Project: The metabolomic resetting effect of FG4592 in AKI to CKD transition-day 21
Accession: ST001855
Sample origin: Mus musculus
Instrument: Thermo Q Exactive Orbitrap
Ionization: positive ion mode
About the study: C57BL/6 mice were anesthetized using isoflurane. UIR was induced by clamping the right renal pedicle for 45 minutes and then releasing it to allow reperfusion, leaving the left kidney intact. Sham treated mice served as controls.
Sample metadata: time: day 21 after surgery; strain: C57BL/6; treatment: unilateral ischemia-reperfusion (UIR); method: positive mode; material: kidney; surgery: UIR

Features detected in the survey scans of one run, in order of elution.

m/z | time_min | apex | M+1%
194.1 | 9.14 | 6.8e5 | -
114.1 | 9.14 | 4.9e5 | -
151.1 | 9.14 | 4.7e5 | -
101.1 | 9.14 | 4.2e5 | -
100.1 | 9.14 | 2.7e5 | -
110.5 | 9.16 | 3.1e5 | -
205.1 | 9.19 | 1.8e6 | 15
111.1 | 9.19 | 3.9e5 | -
156.0 | 9.19 | 3.8e5 | -
100.1 | 9.19 | 2.5e5 | -
200.1 | 9.21 | 7.0e5 | 14
127.1 | 9.21 | 6.3e5 | -
84.1 | 9.21 | 4.6e5 | -
219.2 | 9.21 | 4.4e5 | -
101.1 | 9.21 | 4.3e5 | -
141.1 | 9.21 | 3.3e5 | -
705.1 | 9.21 | 2.1e5 | -
206.1 | 9.24 | 2.7e5 | -
151.1 | 9.27 | 5.2e5 | -
157.0 | 9.27 | 3.4e5 | -
301.1 | 9.29 | 9.7e5 | -
171.1 | 9.29 | 4.0e5 | -
133.1 | 9.29 | 2.4e5 | -
178.0 | 9.32 | 8.8e5 | -
107.1 | 9.32 | 4.7e5 | -
111.1 | 9.32 | 4.0e5 | -
237.2 | 9.32 | 2.3e5 | -
171.1 | 9.34 | 2.1e6 | 10
114.1 | 9.34 | 1.1e6 | 9
151.1 | 9.34 | 5.3e5 | -
135.1 | 9.34 | 2.0e5 | -
132.1 | 9.37 | 3.9e6 | 7
116.1 | 9.37 | 2.3e6 | -
190.0 | 9.37 | 2.2e6 | 5
205.1 | 9.37 | 2.2e6 | -
90.1 | 9.37 | 1.5e6 | -
166.1 | 9.37 | 1.4e6 | -
123.1 | 9.37 | 1.3e6 | -
127.0 | 9.37 | 1.0e6 | -
128.1 | 9.37 | 8.0e5 | -
124.0 | 9.37 | 7.4e5 | -
88.1 | 9.37 | 4.4e5 | -
110.5 | 9.37 | 3.3e5 | -
187.1 | 9.37 | 3.0e5 | -
174.1 | 9.37 | 2.8e5 | -
109.1 | 9.39 | 1.0e6 | -
208.1 | 9.39 | 9.9e5 | 14
224.1 | 9.39 | 7.1e5 | 14
199.2 | 9.39 | 5.4e5 | -
219.2 | 9.39 | 4.5e5 | -
127.1 | 9.39 | 3.0e5 | -
99.1 | 9.39 | 2.2e5 | -
132.1 | 9.42 | 2.9e6 | 9
171.1 | 9.42 | 1.9e6 | 11
194.1 | 9.42 | 7.0e5 | -
218.1 | 9.42 | 5.6e5 | -
223.1 | 9.42 | 4.3e5 | -
112.0 | 9.42 | 4.1e5 | -
321.2 | 9.42 | 2.8e5 | -
200.1 | 9.42 | 2.4e5 | -
169.1 | 9.42 | 2.3e5 | -
188.1 | 9.42 | 2.3e5 | -
205.1 | 9.45 | 1.9e6 | -
113.0 | 9.45 | 1.8e6 | -
139.0 | 9.45 | 6.6e5 | -
167.0 | 9.45 | 6.0e5 | -
170.1 | 9.47 | 3.6e5 | -
245.1 | 9.47 | 3.4e5 | -
165.1 | 9.47 | 2.8e5 | -
99.5 | 9.47 | 2.6e5 | -
755.1 | 9.47 | 2.1e5 | -
239.1 | 9.50 | 2.2e6 | -
217.1 | 9.50 | 1.5e6 | -
199.2 | 9.50 | 4.6e5 | -
173.1 | 9.50 | 3.4e5 | -
237.2 | 9.50 | 2.7e5 | -
238.1 | 9.52 | 6.0e5 | -
133.1 | 9.52 | 2.6e5 | -
171.1 | 9.54 | 4.2e5 | -
125.1 | 9.54 | 2.0e5 | -
101.1 | 9.57 | 4.8e5 | -
186.1 | 9.57 | 3.7e5 | -
141.1 | 9.57 | 3.5e5 | -
174.1 | 9.57 | 2.8e5 | -
140.0 | 9.57 | 2.8e5 | -
218.2 | 9.60 | 3.0e6 | -
171.1 | 9.60 | 2.0e6 | -
123.1 | 9.60 | 1.1e6 | -
243.1 | 9.62 | 2.5e6 | -
190.1 | 9.62 | 2.0e6 | 4
101.1 | 9.62 | 1.8e6 | -
135.0 | 9.62 | 2.5e5 | -
168.1 | 9.62 | 2.0e5 | -
132.1 | 9.64 | 3.3e6 | -
137.0 | 9.64 | 2.4e6 | -
205.1 | 9.64 | 2.1e6 | -
144.1 | 9.64 | 8.9e5 | -
120.1 | 9.64 | 7.4e5 | -
151.1 | 9.64 | 5.2e5 | -
144.1 | 9.64 | 4.6e5 | -
200.2 | 9.64 | 3.4e5 | -
262.2 | 9.64 | 2.4e5 | -
230.1 | 9.64 | 2.0e5 | -
174.2 | 9.67 | 2.0e6 | 9
136.1 | 9.67 | 9.3e5 | -
118.1 | 9.67 | 7.2e5 | -
207.1 | 9.67 | 7.0e5 | 10
107.1 | 9.67 | 5.4e5 | 11
127.1 | 9.67 | 5.4e5 | -
103.1 | 9.67 | 4.2e5 | -
237.1 | 9.67 | 2.4e5 | -
166.1 | 9.69 | 1.1e6 | -
137.1 | 9.69 | 2.2e5 | -
123.1 | 9.72 | 1.2e6 | 12
301.1 | 9.72 | 9.1e5 | -
197.1 | 9.72 | 3.8e5 | -
141.1 | 9.72 | 3.6e5 | -
133.1 | 9.72 | 2.3e5 | -
132.1 | 9.75 | 3.1e6 | 9
235.2 | 9.75 | 1.1e6 | -
130.1 | 9.75 | 5.6e5 | -
151.1 | 9.75 | 4.8e5 | -
716.5 | 9.75 | 2.0e5 | -
113.0 | 9.77 | 1.8e6 | -
144.1 | 9.77 | 9.1e5 | -
120.1 | 9.77 | 7.2e5 | -
199.2 | 9.77 | 4.7e5 | 15
206.1 | 9.77 | 2.6e5 | -
169.1 | 9.77 | 2.3e5 | -
132.1 | 9.80 | 3.5e6 | 8
270.2 | 9.80 | 2.0e6 | -
252.2 | 9.80 | 6.2e5 | -
132.1 | 9.80 | 4.6e5 | -
128.1 | 9.80 | 3.2e5 | -
163.1 | 9.80 | 2.7e5 | -
125.1 | 9.80 | 2.3e5 | -
284.2 | 9.82 | 1.5e6 | -
238.1 | 9.82 | 8.4e5 | -
264.2 | 9.82 | 6.9e5 | -
232.2 | 9.82 | 3.6e5 | -
110.5 | 9.82 | 3.6e5 | -
111.1 | 9.82 | 3.6e5 | -
236.2 | 9.85 | 1.7e6 | -
179.1 | 9.85 | 8.8e5 | -
112.0 | 9.85 | 4.8e5 | -
129.1 | 9.85 | 3.0e5 | -
187.1 | 9.85 | 2.6e5 | -
171.1 | 9.87 | 1.8e6 | -
114.1 | 9.87 | 1.5e6 | 8
146.1 | 9.87 | 5.2e5 | -
141.1 | 9.87 | 3.8e5 | -
128.0 | 9.87 | 2.1e5 | -
234.1 | 9.90 | 6.5e5 | -
146.1 | 9.90 | 5.6e5 | -
216.1 | 9.90 | 4.3e5 | -
154.0 | 9.92 | 6.2e5 | -
200.0 | 9.92 | 6.1e5 | -
84.1 | 9.92 | 5.1e5 | -
160.1 | 9.92 | 2.8e5 | -
202.0 | 9.92 | 2.0e5 | -
172.2 | 9.95 | 2.1e5 | -
132.1 | 9.97 | 3.0e6 | 8
307.3 | 9.97 | 2.0e6 | 7
114.1 | 9.97 | 1.4e6 | -
136.1 | 9.97 | 9.0e5 | -
328.2 | 9.97 | 7.7e5 | -
107.1 | 9.97 | 5.0e5 | -
128.1 | 9.97 | 3.4e5 | -
129.1 | 9.97 | 3.2e5 | -
174.1 | 9.97 | 2.7e5 | -
123.1 | 10.00 | 1.2e6 | -
111.1 | 10.00 | 3.8e5 | -
138.1 | 10.00 | 3.0e5 | -
99.5 | 10.00 | 2.1e5 | -
187.1 | 10.02 | 3.5e5 | -
155.1 | 10.02 | 2.3e5 | -
113.1 | 10.02 | 2.1e5 | -
116.1 | 10.05 | 2.2e6 | -
157.0 | 10.05 | 4.2e5 | -
110.5 | 10.05 | 3.6e5 | -
100.1 | 10.05 | 2.6e5 | -
125.1 | 10.05 | 2.0e5 | -
331.2 | 10.07 | 1.1e6 | 20
200.9 | 10.07 | 5.2e5 | 16
214.2 | 10.07 | 2.4e5 | -
169.1 | 10.07 | 2.2e5 | -
304.3 | 10.07 | 2.2e5 | -
300.3 | 10.10 | 2.4e6 | -
171.1 | 10.10 | 2.1e6 | -
200.5 | 10.10 | 1.2e6 | -
300.8 | 10.10 | 9.4e5 | -
244.2 | 10.10 | 5.7e5 | -
599.5 | 10.10 | 4.0e5 | 44
141.1 | 10.10 | 3.5e5 | -
244.7 | 10.10 | 2.2e5 | -
202.2 | 10.10 | 2.1e5 | -
123.1 | 10.13 | 1.2e6 | -
136.1 | 10.13 | 9.5e5 | -
128.1 | 10.13 | 8.8e5 | -
224.1 | 10.13 | 6.4e5 | -
198.1 | 10.13 | 5.2e5 | -
112.0 | 10.13 | 5.0e5 | -
137.0 | 10.13 | 3.4e5 | -
188.1 | 10.13 | 2.5e5 | -
216.1 | 10.13 | 2.1e5 | -
155.0 | 10.15 | 3.4e6 | -
137.0 | 10.15 | 2.4e6 | 3
190.0 | 10.15 | 2.4e6 | -
206.1 | 10.15 | 2.8e5 | -
138.1 | 10.15 | 2.8e5 | -
111.1 | 10.18 | 5.4e5 | -
199.2 | 10.18 | 5.1e5 | -
125.1 | 10.18 | 2.2e5 | -
172.2 | 10.18 | 2.1e5 | -
116.1 | 10.18 | 2.0e5 | -
194.1 | 10.20 | 6.4e5 | -
130.1 | 10.20 | 4.8e5 | -
158.1 | 10.20 | 4.8e5 | -
129.1 | 10.20 | 4.4e5 | -
169.1 | 10.20 | 2.0e5 | -
164.1 | 10.20 | 2.0e5 | -
114.1 | 10.23 | 1.6e6 | -
112.0 | 10.23 | 5.6e5 | -
250.2 | 10.23 | 2.5e5 | -
164.1 | 10.23 | 2.3e5 | -
162.1 | 10.23 | 2.1e5 | -
132.1 | 10.25 | 3.1e6 | -
138.1 | 10.25 | 4.2e5 | -
129.0 | 10.25 | 3.6e5 | -
174.1 | 10.25 | 2.9e5 | -
100.1 | 10.25 | 2.7e5 | -
227.2 | 10.25 | 2.4e5 | -
183.1 | 10.28 | 4.1e5 | -
200.1 | 10.28 | 2.6e5 | -
171.1 | 10.31 | 2.1e6 | -
187.1 | 10.31 | 3.2e5 | -
132.1 | 10.33 | 3.2e6 | -
300.1 | 10.33 | 2.5e6 | -
116.1 | 10.33 | 2.5e6 | -
177.1 | 10.33 | 1.2e6 | 9
104.1 | 10.33 | 1.2e6 | 6
200.0 | 10.33 | 9.5e5 | -
171.1 | 10.33 | 6.3e5 | -
141.1 | 10.33 | 4.0e5 | -
192.0 | 10.33 | 3.7e5 | -
200.1 | 10.33 | 2.7e5 | -
169.1 | 10.33 | 2.3e5 | -
284.3 | 10.33 | 2.0e5 | -
177.1 | 10.35 | 4.2e6 | 12
205.1 | 10.35 | 1.9e6 | -
88.1 | 10.35 | 4.8e5 | -
119.1 | 10.35 | 3.2e5 | -
137.1 | 10.35 | 2.4e5 | -
302.1 | 10.35 | 2.3e5 | -
223.2 | 10.35 | 2.2e5 | -
156.1 | 10.35 | 2.0e5 | -
146.1 | 10.38 | 4.2e5 | -
187.1 | 10.38 | 3.3e5 | -
153.0 | 10.38 | 2.7e5 | -
130.5 | 10.38 | 2.6e5 | -
256.2 | 10.38 | 2.4e5 | -
154.1 | 10.38 | 2.3e5 | -
144.1 | 10.40 | 5.9e5 | -
107.1 | 10.40 | 5.3e5 | -
110.5 | 10.40 | 3.8e5 | -
174.1 | 10.40 | 3.0e5 | -
194.1 | 10.42 | 6.1e5 | -
156.0 | 10.42 | 4.3e5 | -
128.1 | 10.45 | 8.6e5 | -
140.1 | 10.45 | 5.1e5 | -
129.1 | 10.45 | 3.0e5 | -
798.9 | 10.45 | 2.1e5 | -
232.2 | 10.48 | 1.0e6 | -
112.0 | 10.48 | 6.4e5 | -
157.1 | 10.48 | 3.7e5 | -
310.2 | 10.48 | 3.3e5 | -
284.3 | 10.48 | 2.7e5 | -
878.8 | 10.48 | 2.6e5 | -
152.1 | 10.48 | 2.2e5 | -
137.0 | 10.50 | 2.4e6 | -
315.1 | 10.50 | 1.2e6 | 18
167.0 | 10.50 | 8.0e5 | -
151.1 | 10.50 | 5.5e5 | -
139.1 | 10.50 | 2.0e5 | -
878.7 | 10.50 | 2.0e5 | -
132.1 | 10.53 | 3.0e6 | -
199.2 | 10.53 | 5.0e5 | -
129.1 | 10.53 | 3.2e5 | -
164.1 | 10.53 | 2.6e5 | -
988.7 | 10.53 | 2.2e5 | -
798.9 | 10.53 | 2.2e5 | -
139.0 | 10.55 | 9.8e5 | -
101.1 | 10.55 | 6.8e5 | -
127.1 | 10.55 | 5.8e5 | -
107.1 | 10.55 | 5.7e5 | -
288.2 | 10.55 | 3.6e5 | -
102.5 | 10.55 | 2.1e5 | -
122.5 | 10.58 | 8.4e5 | -
90.5 | 10.58 | 4.2e5 | -
98.0 | 10.58 | 3.9e5 | -
152.0 | 10.58 | 3.5e5 | -
291.1 | 10.58 | 3.3e5 | -
99.5 | 10.58 | 2.6e5 | -
140.1 | 10.58 | 2.4e5 | -
988.8 | 10.58 | 2.4e5 | -
180.0 | 10.58 | 2.2e5 | -
474.3 | 10.58 | 2.0e5 | -
976.3 | 10.58 | 2.0e5 | -
353.2 | 10.60 | 7.1e5 | -
151.1 | 10.60 | 4.4e5 | -
988.5 | 10.60 | 2.4e5 | -
205.1 | 10.63 | 1.8e6 | -
139.0 | 10.63 | 1.0e6 | -
176.1 | 10.63 | 8.7e5 | -
267.1 | 10.63 | 3.2e5 | -
99.1 | 10.63 | 2.1e5 | -
878.9 | 10.63 | 2.0e5 | -
335.2 | 10.65 | 3.8e6 | 20
394.2 | 10.65 | 2.6e6 | -
102.1 | 10.65 | 2.0e6 | -
317.2 | 10.65 | 2.0e6 | 22
200.1 | 10.65 | 9.6e5 | 9
409.2 | 10.65 | 8.6e5 | -
388.3 | 10.65 | 8.4e5 | -
416.3 | 10.65 | 6.8e5 | -
151.1 | 10.65 | 5.1e5 | -
141.1 | 10.65 | 3.3e5 | -
174.1 | 10.65 | 2.7e5 | -
136.1 | 10.68 | 8.9e5 | -
140.1 | 10.68 | 7.1e5 | -
199.2 | 10.68 | 5.1e5 | -
110.5 | 10.68 | 3.9e5 | -
131.1 | 10.68 | 3.8e5 | -
281.2 | 10.68 | 3.5e5 | -
181.1 | 10.68 | 2.1e5 | -
101.1 | 10.71 | 6.6e5 | -
237.1 | 10.71 | 3.2e5 | -
179.1 | 10.71 | 2.0e5 | -
193.1 | 10.76 | 4.7e5 | -
141.1 | 10.76 | 4.1e5 | -
878.6 | 10.76 | 2.5e5 | -
181.0 | 10.76 | 2.2e5 | -
99.1 | 10.76 | 2.0e5 | -
116.1 | 10.78 | 2.4e6 | 10
206.1 | 10.78 | 2.9e5 | -
133.1 | 10.78 | 2.5e5 | -
200.2 | 10.78 | 2.5e5 | -
112.0 | 10.81 | 7.4e5 | -
114.1 | 10.81 | 5.7e5 | -
100.1 | 10.81 | 2.9e5 | -
228.0 | 10.81 | 2.1e5 | -
139.1 | 10.81 | 2.0e5 | -
190.0 | 10.83 | 2.6e6 | -
171.1 | 10.83 | 2.4e6 | -
123.1 | 10.83 | 1.3e6 | -
194.1 | 10.83 | 6.1e5 | 14
107.1 | 10.83 | 5.4e5 | -
199.2 | 10.83 | 5.2e5 | -
88.1 | 10.83 | 5.2e5 | -
223.1 | 10.83 | 5.0e5 | -
256.3 | 10.83 | 3.6e5 | -
174.1 | 10.83 | 3.2e5 | -
187.1 | 10.83 | 3.0e5 | -
288.2 | 10.83 | 2.7e5 | -
154.0 | 10.83 | 2.2e5 | -
101.1 | 10.85 | 7.4e5 | -
123.0 | 10.85 | 3.3e5 | -
205.1 | 10.88 | 1.8e6 | -
176.1 | 10.88 | 2.1e5 | -
219.2 | 10.93 | 8.5e5 | 17
114.1 | 10.93 | 5.5e5 | -
172.2 | 10.93 | 2.3e5 | -
155.1 | 10.93 | 2.1e5 | -
315.1 | 10.96 | 8.8e5 | -
132.1 | 10.96 | 4.2e5 | -
206.1 | 10.96 | 2.9e5 | -
169.1 | 10.96 | 2.1e5 | -
113.0 | 10.98 | 1.8e6 | -
393.2 | 10.98 | 1.0e6 | -
107.1 | 10.98 | 5.3e5 | 12
256.3 | 10.98 | 5.3e5 | -
110.5 | 10.98 | 3.9e5 | -
111.1 | 10.98 | 3.8e5 | -
129.1 | 10.98 | 3.3e5 | -
200.0 | 10.98 | 2.9e5 | -
117.1 | 10.98 | 2.3e5 | -
144.1 | 11.01 | 1.1e6 | -
139.0 | 11.01 | 7.9e5 | -
232.1 | 11.01 | 3.7e5 | -
132.1 | 11.03 | 3.3e6 | -
205.1 | 11.03 | 2.1e6 | -
194.1 | 11.03 | 6.3e5 | -
88.1 | 11.03 | 5.6e5 | -
151.1 | 11.03 | 5.6e5 | -
200.2 | 11.03 | 4.6e5 | -
118.1 | 11.06 | 3.8e6 | -
171.1 | 11.06 | 6.9e5 | -
156.1 | 11.06 | 3.3e5 | -
174.1 | 11.06 | 3.0e5 | -
237.2 | 11.06 | 3.0e5 | -
